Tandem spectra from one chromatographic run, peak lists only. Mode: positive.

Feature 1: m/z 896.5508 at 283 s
74.0970, 100%
147.1856, 16%
183.1625, 87%
185.1596, 46%
294.2260, 5%
303.3247, 11%
401.2930, 10%
403.2886, 21%
405.2861, 13%

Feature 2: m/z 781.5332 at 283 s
74.0971, 22%
75.0257, 3%
147.1854, 5%
149.9360, 4%
177.0706, 4%
182.8596, 4%
183.1624, 25%
204.1476, 4%
357.7625, 4%
401.2933, 4%
515.7291, 4%
781.5284, 100%

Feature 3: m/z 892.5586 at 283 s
74.0970, 71%
147.1851, 12%
183.1624, 100%
185.1595, 13%
292.2270, 6%
303.3236, 7%
401.2938, 26%
403.2886, 14%

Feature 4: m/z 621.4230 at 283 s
74.0970, 100%
147.1857, 10%
183.1623, 54%
185.1592, 13%

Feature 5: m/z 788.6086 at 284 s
57.0707, 10%
59.0499, 23%
74.0970, 100%
79.0305, 3%
117.0915, 9%
127.0600, 4%
132.0550, 12%
183.1618, 5%
352.1828, 4%

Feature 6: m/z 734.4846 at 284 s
57.0341, 3%
59.0498, 25%
74.0970, 100%
117.0910, 4%
147.1857, 15%
183.1622, 52%
185.1592, 53%
294.2234, 4%

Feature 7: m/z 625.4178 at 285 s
74.0970, 100%
147.1857, 9%
183.1622, 24%
185.1592, 42%
303.3156, 3%

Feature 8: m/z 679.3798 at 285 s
74.0970, 56%
96.0787, 7%
132.0552, 100%
134.0520, 19%
147.1861, 5%
183.1629, 21%
185.1593, 5%
205.1447, 14%
241.1201, 13%
243.1176, 8%
350.1867, 11%
352.1850, 5%

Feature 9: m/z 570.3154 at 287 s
74.0971, 76%
96.0786, 13%
132.0553, 100%
134.0521, 24%
183.1623, 9%
185.1599, 4%
205.1441, 10%
219.1753, 16%
475.9695, 4%

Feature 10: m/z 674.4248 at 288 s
57.0706, 5%
59.0498, 15%
61.0086, 5%
74.0970, 100%
147.1853, 13%
183.1625, 83%
185.1594, 15%
221.0147, 12%
292.2280, 8%
374.6768, 5%
470.9942, 6%
588.3272, 6%

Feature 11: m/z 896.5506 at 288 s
74.0971, 95%
78.8894, 5%
147.1853, 16%
183.1626, 100%
185.1595, 51%
233.0473, 4%
294.2263, 5%
303.3366, 12%
401.2894, 8%
403.2903, 27%
405.2853, 14%

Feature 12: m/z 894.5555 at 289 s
74.0971, 99%
147.1855, 18%
183.1624, 100%
185.1593, 34%
292.2285, 7%
294.2250, 3%
303.3490, 3%
401.2942, 14%
403.2898, 23%

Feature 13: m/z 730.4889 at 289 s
59.0499, 9%
74.0971, 100%
147.1858, 12%
183.1624, 82%
185.1594, 18%
217.2697, 4%
292.2283, 5%

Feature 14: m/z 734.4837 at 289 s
74.0971, 100%
147.1859, 14%
183.1625, 49%
184.1653, 3%
185.1595, 48%
217.9967, 5%
294.2256, 3%

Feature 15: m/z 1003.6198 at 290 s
74.0971, 54%
147.1857, 21%
183.1622, 100%
185.1592, 22%
194.2370, 6%
238.1679, 6%
246.0334, 6%
303.3207, 8%
304.6719, 7%
328.7134, 6%
401.2924, 28%
403.2894, 25%

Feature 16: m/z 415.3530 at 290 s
57.0706, 9%
74.0971, 100%
90.0556, 9%
119.0858, 35%
133.0650, 11%
271.2258, 3%

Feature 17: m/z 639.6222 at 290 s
57.0706, 19%
70.0656, 4%
71.0861, 18%
85.1020, 10%
113.0758, 3%
114.0726, 27%
298.3098, 14%
323.3100, 4%
324.3072, 100%
639.6219, 17%

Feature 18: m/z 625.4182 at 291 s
74.0971, 100%
147.1858, 11%
183.1624, 25%
185.1593, 36%

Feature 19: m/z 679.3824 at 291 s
74.0971, 63%
96.0788, 11%
132.0552, 100%
134.0523, 20%
183.1624, 20%
185.1594, 5%
205.1440, 18%
223.2307, 5%
241.1219, 13%
243.1172, 5%
350.1866, 7%
352.1829, 8%

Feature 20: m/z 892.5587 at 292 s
74.0971, 76%
147.1855, 14%
162.8916, 4%
183.1623, 100%
185.1590, 15%
213.0508, 4%
292.2283, 7%
303.3191, 10%
316.9932, 4%
401.2939, 22%
403.2907, 18%
409.9627, 4%

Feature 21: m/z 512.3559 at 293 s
74.0971, 100%
147.1853, 8%
183.1626, 23%
185.1587, 6%
303.3274, 3%

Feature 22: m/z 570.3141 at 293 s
74.0971, 86%
95.0712, 4%
96.0786, 15%
132.0552, 100%
134.0521, 24%
183.1616, 11%
205.1450, 8%
236.1642, 3%
241.1180, 6%
243.1156, 6%
287.9845, 4%
468.1693, 5%

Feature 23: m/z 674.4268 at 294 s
59.0498, 6%
74.0970, 100%
80.9481, 8%
147.1855, 12%
148.1056, 5%
183.1624, 76%
185.1592, 20%
292.2243, 7%
303.3204, 9%

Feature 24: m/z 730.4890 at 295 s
74.0971, 100%
147.1857, 15%
183.1624, 89%
185.1593, 18%
217.2583, 3%
292.2278, 4%

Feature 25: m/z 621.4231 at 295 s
74.0971, 100%
147.1858, 8%
183.1625, 49%
185.1594, 13%

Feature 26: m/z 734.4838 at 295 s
74.0971, 100%
147.1855, 15%
183.1623, 55%
184.1652, 4%
185.1593, 56%
294.2257, 3%

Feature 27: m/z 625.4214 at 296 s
57.0705, 3%
74.0971, 100%
75.1003, 4%
147.1857, 10%
183.1620, 25%
185.1594, 42%
303.3315, 4%
331.2040, 3%
471.2523, 4%
485.3393, 5%

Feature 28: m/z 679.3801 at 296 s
74.0970, 94%
96.0785, 6%
132.0552, 100%
134.0519, 19%
183.1624, 25%
185.1591, 5%
205.1444, 15%
207.1413, 4%
220.7571, 5%
241.1218, 14%
243.1174, 6%
350.1869, 9%
352.1820, 7%
364.1846, 6%
365.1870, 4%

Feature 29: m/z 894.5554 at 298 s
74.0971, 97%
86.0283, 3%
147.1858, 18%
183.1624, 100%
185.1592, 31%
292.2269, 4%
294.2260, 3%
303.3049, 3%
303.3391, 8%
322.3187, 3%
401.2908, 15%
403.2895, 23%
405.2885, 5%

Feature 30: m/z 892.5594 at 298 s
74.0971, 67%
117.0914, 10%
147.1862, 16%
183.1625, 100%
185.1603, 14%
235.2697, 3%
292.2281, 8%
303.3417, 6%
401.2923, 27%
403.2916, 14%
518.5865, 3%
780.9296, 3%

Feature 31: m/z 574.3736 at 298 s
57.0704, 13%
61.0018, 5%
73.0048, 4%
74.0971, 100%
84.0755, 4%
92.9804, 4%
96.0785, 4%
101.8717, 5%
132.0551, 7%
134.0520, 18%
217.8423, 30%
225.9234, 4%
303.3325, 7%

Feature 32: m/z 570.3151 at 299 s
55.0543, 4%
74.0971, 82%
96.0790, 16%
132.0553, 100%
134.0522, 30%
183.1628, 12%
205.1447, 11%
298.8734, 5%
380.3852, 5%
410.7206, 5%

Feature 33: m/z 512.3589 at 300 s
70.0656, 4%
74.0971, 100%
115.0867, 12%
147.1854, 5%
171.0910, 8%
183.1626, 21%
185.1590, 8%

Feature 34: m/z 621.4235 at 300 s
74.0971, 100%
147.1858, 9%
183.1624, 45%
185.1594, 12%

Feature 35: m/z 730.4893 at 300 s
74.0971, 88%
147.1857, 14%
183.1625, 100%
185.1593, 20%
292.2279, 6%
401.2964, 3%

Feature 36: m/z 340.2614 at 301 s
57.0705, 17%
74.0970, 100%
98.9846, 41%
106.0502, 4%
155.0474, 6%
190.0402, 3%
223.1669, 4%
303.3314, 4%

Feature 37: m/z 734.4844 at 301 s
74.0971, 100%
147.1859, 11%
183.1624, 50%
184.1657, 3%
185.1593, 51%

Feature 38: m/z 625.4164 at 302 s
74.0971, 100%
75.1001, 4%
147.1859, 10%
183.1621, 25%
185.1595, 36%
303.3220, 4%

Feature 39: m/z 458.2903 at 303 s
57.0706, 11%
74.0971, 100%
133.0650, 12%

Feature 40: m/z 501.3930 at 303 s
50.9968, 4%
56.9308, 4%
57.0706, 11%
59.0496, 8%
74.0970, 100%
88.0763, 4%
102.0555, 4%
109.0095, 3%
213.1404, 4%
239.1823, 5%

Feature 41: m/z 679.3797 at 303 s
74.0971, 64%
96.0787, 8%
132.0552, 100%
134.0524, 16%
147.1857, 4%
183.1623, 16%
185.1596, 5%
205.1257, 3%
205.1439, 19%
241.1211, 13%
243.1185, 7%
350.1859, 4%
352.1843, 8%

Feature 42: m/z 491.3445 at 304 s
57.0705, 15%
59.0499, 7%
74.0971, 100%
87.9388, 6%
130.0865, 31%
143.8420, 5%
145.8608, 6%
259.1642, 18%
268.9941, 6%
303.3317, 18%

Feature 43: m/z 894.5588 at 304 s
74.0971, 100%
75.1002, 6%
147.1851, 16%
183.1624, 88%
185.1592, 34%
292.2281, 5%
294.2232, 8%
303.3089, 5%
303.3428, 7%
401.2928, 13%
403.2904, 18%
405.2884, 5%

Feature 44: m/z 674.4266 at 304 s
59.0498, 5%
74.0970, 100%
75.1003, 4%
80.9484, 7%
85.9443, 4%
96.0529, 3%
147.1862, 9%
183.1620, 41%
185.1597, 10%
298.7242, 4%
400.4344, 4%

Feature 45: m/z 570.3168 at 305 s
53.0367, 5%
74.0971, 99%
96.0788, 10%
132.0552, 100%
134.0520, 22%
183.1618, 14%
205.1434, 11%
241.1204, 5%
516.3343, 5%

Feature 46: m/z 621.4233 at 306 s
74.0971, 100%
147.1858, 10%
183.1624, 53%
185.1593, 13%
621.4165, 4%

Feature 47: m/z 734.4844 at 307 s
74.0971, 100%
147.1858, 12%
183.1623, 50%
185.1593, 54%
294.2244, 4%

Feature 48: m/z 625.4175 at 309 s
59.0498, 11%
74.0971, 100%
84.8953, 5%
147.1856, 8%
183.1618, 26%
183.2138, 5%
185.1593, 32%
199.9888, 5%
256.1756, 5%
269.8723, 5%
303.3307, 11%
524.8796, 5%

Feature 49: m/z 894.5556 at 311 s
74.0970, 99%
109.9624, 4%
147.1854, 15%
183.1623, 100%
185.1590, 33%
191.2166, 4%
206.1632, 4%
251.9119, 4%
292.2267, 9%
294.2252, 8%
303.3368, 5%
401.2920, 16%
403.2910, 21%
533.9992, 4%
546.4940, 4%

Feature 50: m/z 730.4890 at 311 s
74.0970, 100%
147.1856, 14%
183.1623, 79%
185.1591, 15%
219.2762, 4%
292.2281, 4%

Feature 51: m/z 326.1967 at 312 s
137.0083, 4%
153.0034, 17%
155.0191, 19%
171.0139, 100%
194.0301, 4%
219.0872, 3%
221.1026, 14%
237.0972, 41%
303.1804, 24%

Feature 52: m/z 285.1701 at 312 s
153.0033, 12%
155.0191, 22%
171.0140, 100%
194.0302, 6%
221.1031, 9%
237.0973, 16%

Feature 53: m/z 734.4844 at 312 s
74.0970, 100%
80.9484, 4%
89.0600, 5%
147.1856, 11%
183.1624, 54%
185.1592, 55%
294.2241, 4%

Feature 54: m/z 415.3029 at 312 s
74.0972, 10%
149.0136, 5%
303.3185, 6%
415.3031, 100%

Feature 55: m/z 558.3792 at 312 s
57.0706, 11%
74.0970, 100%
133.1013, 12%

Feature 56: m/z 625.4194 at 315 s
57.0342, 6%
59.0498, 4%
74.0970, 100%
75.1002, 3%
147.1857, 8%
183.1626, 25%
183.1802, 3%
185.1594, 29%
220.9094, 4%
220.9339, 5%

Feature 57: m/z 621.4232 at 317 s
74.0971, 100%
147.1856, 9%
183.1624, 44%
185.1595, 10%
217.8029, 4%

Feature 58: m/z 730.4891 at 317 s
74.0970, 100%
147.1856, 11%
183.1623, 87%
185.1594, 18%
292.2280, 4%

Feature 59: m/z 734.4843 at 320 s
59.0499, 12%
74.0971, 100%
75.1003, 3%
147.1858, 13%
183.1625, 48%
185.1594, 46%
294.2248, 3%

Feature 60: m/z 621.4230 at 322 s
74.0971, 100%
147.1857, 9%
183.1624, 50%
185.1594, 12%

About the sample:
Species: Bacillus subtilis
Sample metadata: treatment: untreated control
Dataset: ChemProp2-Xenobiotic Metabolism
